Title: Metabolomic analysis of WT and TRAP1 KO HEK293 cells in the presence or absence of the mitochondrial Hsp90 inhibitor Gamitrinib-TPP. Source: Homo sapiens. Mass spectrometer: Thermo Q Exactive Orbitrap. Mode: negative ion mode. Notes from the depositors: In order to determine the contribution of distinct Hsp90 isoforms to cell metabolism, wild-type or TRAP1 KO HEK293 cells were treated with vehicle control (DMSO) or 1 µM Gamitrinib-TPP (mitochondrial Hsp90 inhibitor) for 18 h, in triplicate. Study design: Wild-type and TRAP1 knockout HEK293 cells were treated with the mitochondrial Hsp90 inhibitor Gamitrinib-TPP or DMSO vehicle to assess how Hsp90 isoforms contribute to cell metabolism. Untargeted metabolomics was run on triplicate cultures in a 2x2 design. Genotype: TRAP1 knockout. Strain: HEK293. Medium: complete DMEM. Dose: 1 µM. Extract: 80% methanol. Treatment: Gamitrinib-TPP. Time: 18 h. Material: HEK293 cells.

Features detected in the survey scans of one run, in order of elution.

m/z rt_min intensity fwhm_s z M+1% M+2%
182.997 13.62 1.7e5 21 - - -
165.019 13.62 1.3e5 23 - - -
565.958 13.62 1.3e5 13 1 23 -
583.969 13.62 1.2e5 14 - - -
516.973 13.62 1.0e5 11 2 37 -
287.995 13.62 8.9e4 15 - - -
89.027 13.62 5.0e4 14 - - -
378.981 13.62 4.6e4 18 - - -
316.026 13.62 4.5e4 11 - - -
320.453 13.62 4.4e4 11 - - -
159.103 13.62 3.6e4 15 - - -
205.035 13.62 3.4e4 17 - - -
242.080 13.62 3.3e4 8 - - -
141.023 13.62 3.1e4 41 - - -
663.904 13.62 2.8e4 15 - - -
164.035 13.62 2.7e4 48 - - -
454.813 13.64 1.0e5 24 - - -
505.949 13.64 6.5e4 13 - - -
472.823 13.64 5.9e4 51 - - -
412.857 13.64 5.9e4 24 - - -
358.003 13.64 4.6e4 13 - - -
352.850 13.64 4.0e4 45 - - -
163.025 13.64 4.0e4 47 - - -
271.931 13.64 3.9e4 21 - - -
131.986 13.64 3.6e4 137 - - -
488.846 13.64 3.2e4 22 - - -
174.939 13.64 2.6e4 6 - - -
341.026 13.64 2.6e4 9 - - -
414.977 13.64 2.6e4 8 - - -
416.966 13.67 1.7e5 13 - - -
337.000 13.67 9.2e4 14 - - -
645.928 13.67 7.0e4 15 - - -
252.993 13.67 5.4e4 13 - - -
476.933 13.67 4.8e4 8 - - -
641.922 13.67 4.5e4 18 - - -
333.890 13.67 4.3e4 24 - - -
286.478 13.67 3.6e4 10 - - -
438.854 13.67 3.2e4 15 - - -
169.051 13.67 2.5e4 15 - - -
216.013 13.67 2.4e4 12 - - -
96.973 13.69 9.3e4 25 - - -
549.953 13.69 6.2e4 19 - - -
395.846 13.69 6.0e4 54 - - -
119.039 13.69 2.7e4 13 - - -
139.999 13.69 2.6e4 23 - - -
274.873 13.71 1.6e5 51 - - -
256.910 13.71 1.5e5 49 - - -
452.824 13.71 7.3e4 26 - - -
436.802 13.71 6.1e4 28 - - -
405.000 13.71 5.3e4 17 - - -
514.780 13.71 5.1e4 24 - - -
843.899 13.71 2.9e4 17 - - -
296.870 13.73 2.3e5 30 - - -
272.924 13.73 2.3e5 38 - - -
410.868 13.73 1.6e5 26 - - -
316.877 13.73 1.6e5 30 - - -
350.901 13.73 1.3e5 34 - - -
256.918 13.73 1.0e5 51 - - -
470.835 13.73 8.2e4 28 - - -
101.036 13.73 6.7e4 391 - - -
190.018 13.73 5.3e4 47 - - -
512.791 13.73 4.3e4 22 - - -
225.985 13.73 3.8e4 15 - - -
237.902 13.73 3.7e4 40 - - -
308.979 13.73 3.0e4 9 - - -
424.978 13.73 2.6e4 9 - - -
436.865 13.73 2.5e4 15 - - -
480.972 13.75 1.5e5 13 - - -
434.814 13.75 1.3e5 25 1 30 -
500.973 13.75 1.1e5 14 - - -
542.929 13.75 5.5e4 13 - - -
558.952 13.75 5.1e4 9 - - -
104.035 13.75 3.1e4 17 - - -
356.835 13.75 3.0e4 21 - - -
167.046 13.75 2.6e4 9 - - -
315.880 13.77 2.5e5 30 1 21 -
255.913 13.77 2.2e5 54 - - -
669.917 13.77 3.9e4 18 - - -
202.943 13.77 2.9e4 22 - - -
275.089 13.79 1.5e5 13 - - -
162.956 13.79 8.8e4 23 - - -
358.887 13.79 8.1e4 31 - - -
139.938 13.79 5.5e4 30 - - -
476.821 13.79 4.7e4 41 - - -
164.952 13.79 3.6e4 16 - - -
149.061 13.79 2.7e4 12 - - -
155.035 13.79 2.7e4 7 - - -
522.954 13.79 2.5e4 5 - - -
767.898 13.79 2.2e4 10 - - -
273.013 13.82 1.7e5 14 - - -
91.030 13.82 3.8e4 33 - - -
296.959 13.82 2.5e4 7 - - -
332.980 13.84 1.9e5 14 - - -
280.910 13.84 8.0e4 53 - - -
742.079 13.84 7.2e4 13 - - -
338.888 13.84 5.2e4 56 - - -
198.992 13.84 2.8e4 14 - - -
532.790 13.84 2.5e4 12 - - -
314.969 13.86 6.6e4 12 - - -
336.888 13.88 2.9e5 55 - - -
408.879 13.88 2.7e5 38 - - -
282.957 13.88 5.4e4 21 - - -
339.200 13.88 4.8e4 26 - - -
158.010 13.88 4.4e4 14 - - -
314.896 13.88 3.2e4 18 - - -
308.058 13.88 2.9e4 14 - - -
119.039 13.88 2.7e4 5 - - -
254.921 13.90 2.0e5 50 - - -
176.951 13.90 9.5e4 60 - - -
278.921 13.90 8.5e4 58 - - -
456.847 13.90 8.0e4 54 - - -
486.857 13.90 6.5e4 33 - - -
96.973 13.90 6.1e4 10 - - -
176.020 13.90 5.7e4 18 - - -
260.910 13.90 5.6e4 63 - - -
352.861 13.90 5.4e4 54 - - -
307.080 13.90 3.6e4 72 - - -
272.020 13.90 3.5e4 12 - - -
159.041 13.90 3.0e4 8 - - -
396.854 13.93 8.8e4 48 - - -
372.858 13.93 8.4e4 27 - - -
478.829 13.93 3.7e4 47 - - -
136.949 13.93 3.5e4 29 - - -
164.036 13.93 2.8e4 12 - - -
155.021 13.93 2.4e4 44 - - -
390.869 13.95 2.4e5 26 1 21 -
270.935 13.95 1.5e5 51 - - -
170.997 13.95 9.9e4 140 - - -
356.899 13.95 7.8e4 54 - - -
136.965 13.95 7.2e4 35 - - -
409.879 13.95 5.1e4 40 - - -
427.955 13.95 5.0e4 14 - - -
261.073 13.95 3.9e4 9 - - -
347.919 13.95 3.9e4 38 - - -
489.911 13.95 2.4e4 8 - - -
192.912 13.95 2.3e4 16 - - -
369.977 13.97 2.7e5 16 - - -
176.944 13.97 2.2e5 57 - - -
426.890 13.97 2.1e5 37 1 24 -
272.884 13.97 1.5e5 12 - - -
349.978 13.97 1.5e5 16 - - -
235.913 13.97 1.4e5 54 - - -
269.942 13.97 1.1e5 55 - - -
294.881 13.97 1.0e5 40 - - -
195.906 13.97 8.4e4 87 - - -
325.185 13.97 7.2e4 95 - - -
504.867 13.97 5.2e4 37 - - -
468.846 13.97 5.2e4 22 - - -
361.030 13.97 3.8e4 5 - - -
154.026 13.97 3.5e4 326 - - -
200.057 13.97 3.1e4 26 - - -
416.865 13.97 3.0e4 10 - - -
131.091 13.97 2.8e4 39 - - -
159.030 13.97 2.7e4 39 - - -
273.883 13.97 2.6e4 16 - - -
200.955 13.97 2.5e4 10 - - -
140.047 13.97 2.5e4 25 - - -
313.891 13.99 1.6e5 39 - - -
429.944 13.99 9.6e4 16 - - -
236.911 13.99 9.4e4 50 - - -
307.151 13.99 5.4e4 28 - - -
450.837 13.99 3.6e4 29 - - -
228.052 14.01 4.6e4 21 - - -
119.039 14.01 2.9e4 12 - - -
194.023 14.01 2.6e4 12 - - -
220.887 14.01 2.2e4 12 - - -
202.072 14.03 3.9e4 30 - - -
391.959 14.03 3.6e4 20 - - -
586.062 14.03 3.0e4 5 - - -
338.067 14.06 1.7e5 12 - - -
306.067 14.06 1.1e5 14 - - -
293.982 14.06 7.0e4 16 - - -
184.976 14.06 5.3e4 16 - - -
124.007 14.06 3.3e4 62 - - -
402.011 14.08 2.8e5 16 1 12 -
146.046 14.08 2.7e5 45 - - -
633.133 14.08 2.5e5 13 1 21 -
709.132 14.08 1.3e5 13 1 34 -
402.896 14.08 7.5e4 20 - - -
264.960 14.08 5.9e4 20 - - -
206.031 14.08 5.1e4 17 - - -
350.861 14.08 2.5e4 18 - - -
731.114 14.10 8.8e4 14 - - -
457.993 14.10 6.2e4 16 - - -
753.099 14.10 5.6e4 12 - - -
263.962 14.10 5.2e4 21 - - -
829.094 14.10 2.7e4 8 - - -
282.964 14.12 2.9e5 14 - - -
342.929 14.12 1.2e5 22 - - -
190.036 14.12 9.5e4 14 - - -
311.169 14.12 7.0e4 104 - - -
655.115 14.12 6.6e4 14 - - -
317.099 14.12 6.5e4 13 - - -
195.992 14.12 4.9e4 25 - - -
306.568 14.12 4.1e4 9 - - -
264.967 14.12 4.0e4 18 - - -
677.100 14.12 3.3e4 10 - - -
159.103 14.12 3.0e4 25 - - -
202.943 14.12 2.9e4 9 - - -
492.070 14.12 2.5e4 14 - - -
418.918 14.14 1.6e5 18 1 18 -
154.975 14.14 9.2e4 17 - - -
203.056 14.14 3.2e4 42 - - -
259.013 14.14 2.5e4 13 - - -
444.915 14.17 1.4e5 14 - - -
287.963 14.17 1.1e5 17 - - -
436.929 14.17 9.3e4 16 - - -
306.908 14.17 9.3e4 16 - - -
358.952 14.17 8.9e4 18 - - -
325.072 14.17 6.2e4 9 - - -
302.011 14.17 5.8e4 14 - - -
304.919 14.17 5.8e4 16 - - -
227.941 14.17 5.1e4 17 - - -
322.930 14.17 4.0e4 12 - - -
496.895 14.17 4.0e4 14 - - -
514.906 14.17 3.8e4 12 - - -
443.918 14.17 3.6e4 13 - - -
118.999 14.17 3.2e4 12 - - -
261.008 14.17 3.1e4 10 - - -
141.013 14.17 2.8e4 43 - - -
236.918 14.17 2.7e4 29 - - -
132.954 14.17 2.5e4 20 - - -
324.919 14.19 2.0e5 16 - - -
370.979 14.19 1.4e5 13 - - -
384.886 14.19 4.7e4 13 - - -
507.141 14.19 4.7e4 10 - - -
149.009 14.19 3.5e4 17 - - -
522.892 14.19 3.0e4 10 - - -
418.891 14.19 2.6e4 30 - - -
206.968 14.21 1.3e5 17 - - -
326.927 14.21 5.3e4 18 - - -
265.148 14.21 4.1e4 101 - - -
199.947 14.21 3.6e4 51 - - -
410.880 14.21 3.5e4 41 - - -
538.110 14.21 3.4e4 9 - - -
402.922 14.21 3.4e4 12 - - -
263.967 14.21 2.7e4 14 - - -
365.941 14.23 1.0e5 17 - - -
304.945 14.23 7.8e4 17 - - -
516.814 14.23 3.6e4 52 - - -
200.955 14.23 3.4e4 34 - - -
626.132 14.23 3.4e4 7 - - -
124.052 14.23 3.1e4 24 - - -
232.953 14.23 3.0e4 12 - - -
149.061 14.23 2.8e4 34 - - -
174.962 14.23 2.8e4 29 - - -
248.974 14.23 2.5e4 22 - - -
219.563 14.25 1.0e5 14 - - -
321.076 14.25 4.1e4 21 - - -
400.907 14.25 2.7e4 12 - - -
159.030 14.25 2.6e4 64 - - -
220.887 14.25 2.3e4 53 - - -
236.024 14.27 2.4e5 16 - - -
162.956 14.27 9.6e4 21 - - -
195.008 14.27 3.2e4 7 - - -
164.957 14.27 3.1e4 64 - - -
312.823 14.27 2.8e4 18 - - -
119.039 14.27 2.6e4 17 - - -
136.949 14.27 2.6e4 20 - - -
155.035 14.27 2.2e4 9 - - -
298.932 14.30 2.0e5 58 - - -
465.982 14.30 2.8e4 12 - - -
260.893 14.30 2.5e4 12 - - -
141.023 14.32 3.0e4 21 - - -
209.030 14.32 2.9e4 17 - - -
275.089 14.34 2.9e5 16 1 15 -
238.911 14.34 5.9e4 54 - - -
588.078 14.34 5.5e4 17 - - -
110.940 14.34 3.3e4 54 - - -
521.019 14.34 3.3e4 13 - - -
381.061 14.34 2.9e4 10 - - -
129.970 14.34 2.6e4 9 - - -
258.921 14.34 2.6e4 24 - - -
459.066 14.34 2.5e4 12 - - -
292.946 14.34 2.5e4 22 - - -
318.877 14.34 2.3e4 12 - - -
325.065 14.36 1.9e5 14 - - -
400.067 14.36 9.1e4 17 - - -
479.038 14.36 5.5e4 13 - - -
467.047 14.36 3.9e4 12 - - -
141.011 14.36 3.6e4 86 - - -
350.910 14.36 3.4e4 43 - - -
372.883 14.36 3.0e4 20 - - -
543.001 14.36 2.9e4 14 - - -
91.030 14.36 2.9e4 14 - - -
216.013 14.36 2.8e4 39 - - -
84.009 14.36 2.6e4 24 - - -
347.048 14.36 2.6e4 10 - - -
179.976 14.36 2.5e4 22 - - -
607.178 14.38 2.9e5 12 1 22 -
385.066 14.38 4.7e4 12 - - -
75.773 14.38 4.2e4 12 - - -
278.932 14.38 3.9e4 29 - - -
164.952 14.38 3.9e4 18 - - -
168.030 14.38 3.2e4 371 - - -
182.046 14.38 3.0e4 21 - - -
276.950 14.38 2.9e4 52 - - -
136.007 14.38 2.8e4 29 - - -
192.023 14.38 2.4e4 13 - - -
156.013 14.38 2.3e4 18 - - -
276.895 14.41 1.2e5 55 - - -
423.043 14.41 9.0e4 14 - - -
294.906 14.41 6.3e4 54 - - -
539.005 14.41 6.1e4 16 - - -
502.984 14.41 4.9e4 16 - - -
358.870 14.41 4.9e4 58 - - -
520.994 14.41 4.4e4 16 - - -
380.869 14.41 3.6e4 46 - - -
489.029 14.41 3.0e4 10 - - -
467.006 14.41 3.0e4 10 - - -
166.054 14.41 2.7e4 25 - - -
185.155 14.41 2.7e4 17 - - -
282.958 14.43 1.0e5 22 - - -
172.062 14.43 3.8e4 287 - - -
165.041 14.43 3.3e4 37 - - -
263.013 14.43 2.5e4 13 - - -
156.925 14.43 2.4e4 20 - - -
205.072 14.45 3.8e4 65 - - -
480.829 14.45 3.3e4 25 - - -
334.928 14.45 3.1e4 43 - - -
402.917 14.45 3.0e4 5 - - -
243.062 14.45 3.0e4 9 - - -
159.103 14.45 2.7e4 282 - - -
203.023 14.45 2.5e4 5 - - -
184.938 14.47 3.6e4 46 - - -
122.033 14.47 2.8e4 11 - - -
418.836 14.47 2.8e4 16 - - -
305.023 14.47 2.7e4 18 - - -
347.919 14.47 2.7e4 9 - - -
208.935 14.49 2.0e5 34 - - -
210.932 14.49 8.2e4 30 - - -
320.914 14.49 4.8e4 58 - - -
120.020 14.49 3.9e4 92 - - -
370.869 14.49 3.2e4 21 - - -
71.014 14.49 2.4e4 24 - - -
170.977 14.51 3.4e4 17 - - -
283.055 14.51 3.0e4 12 - - -
337.899 14.51 2.5e4 9 - - -
335.902 14.51 2.5e4 20 - - -
353.005 14.51 2.4e4 11 - - -
140.047 14.51 2.4e4 42 - - -
471.066 14.54 2.7e5 9 1 17 -
205.035 14.54 1.4e5 18 - - -
289.068 14.54 1.2e5 12 - - -
386.095 14.54 5.0e4 29 - - -
141.023 14.54 3.4e4 8 - - -
119.039 14.54 2.5e4 8 - - -
111.031 14.54 2.4e4 17 - - -
229.047 14.56 2.3e5 13 - - -
262.953 14.56 1.6e5 13 - - -
340.931 14.56 3.8e4 12 - - -
89.991 14.56 3.3e4 18 - - -
271.057 14.56 3.0e4 9 - - -
234.976 14.56 2.8e4 34 - - -
210.972 14.60 5.2e4 20 - - -
155.010 14.60 3.2e4 66 - - -
139.999 14.60 2.3e4 32 - - -
186.965 14.62 7.8e4 26 - - -
358.860 14.62 6.4e4 18 - - -
345.025 14.62 3.9e4 13 - - -
156.936 14.65 9.6e4 22 - - -
228.921 14.65 7.9e4 25 - - -
400.907 14.65 7.6e4 22 - - -
366.927 14.65 7.1e4 26 - - -
331.892 14.65 3.5e4 21 - - -
312.823 14.65 2.4e4 18 - - -
288.950 14.67 2.3e5 24 - - -
238.901 14.67 1.7e5 20 - - -
324.919 14.67 1.5e5 18 - - -
336.878 14.67 9.3e4 18 - - -
245.952 14.67 6.9e4 21 - - -
287.954 14.67 5.7e4 20 - - -
316.878 14.67 4.0e4 34 - - -
306.909 14.67 3.9e4 21 - - -
256.971 14.67 2.7e4 9 - - -
148.965 14.69 1.0e5 21 - - -
118.942 14.69 6.6e4 16 - - -
260.883 14.69 4.7e4 20 - - -
188.957 14.69 3.4e4 16 - - -
298.922 14.69 3.1e4 18 - - -
192.911 14.69 2.7e4 55 - - -
217.948 14.69 2.7e4 14 - - -
82.030 14.69 2.6e4 47 - - -
175.937 14.71 1.6e5 18 - - -
200.944 14.71 1.4e5 72 - - -
178.963 14.71 1.4e5 20 - - -
176.933 14.71 9.0e4 12 - - -
314.896 14.71 8.9e4 18 - - -
158.010 14.71 5.6e4 24 - - -
336.869 14.71 5.1e4 12 - - -
384.886 14.71 4.9e4 18 - - -
138.980 14.71 4.5e4 60 - - -
232.884 14.71 4.0e4 11 - - -
320.904 14.71 4.0e4 21 - - -
289.950 14.71 3.0e4 14 - - -
352.851 14.71 2.7e4 30 - - -
198.909 14.71 2.6e4 9 - - -
294.897 14.71 2.5e4 12 - - -
93.009 14.71 2.2e4 12 - - -
334.958 14.73 2.8e5 13 - - -
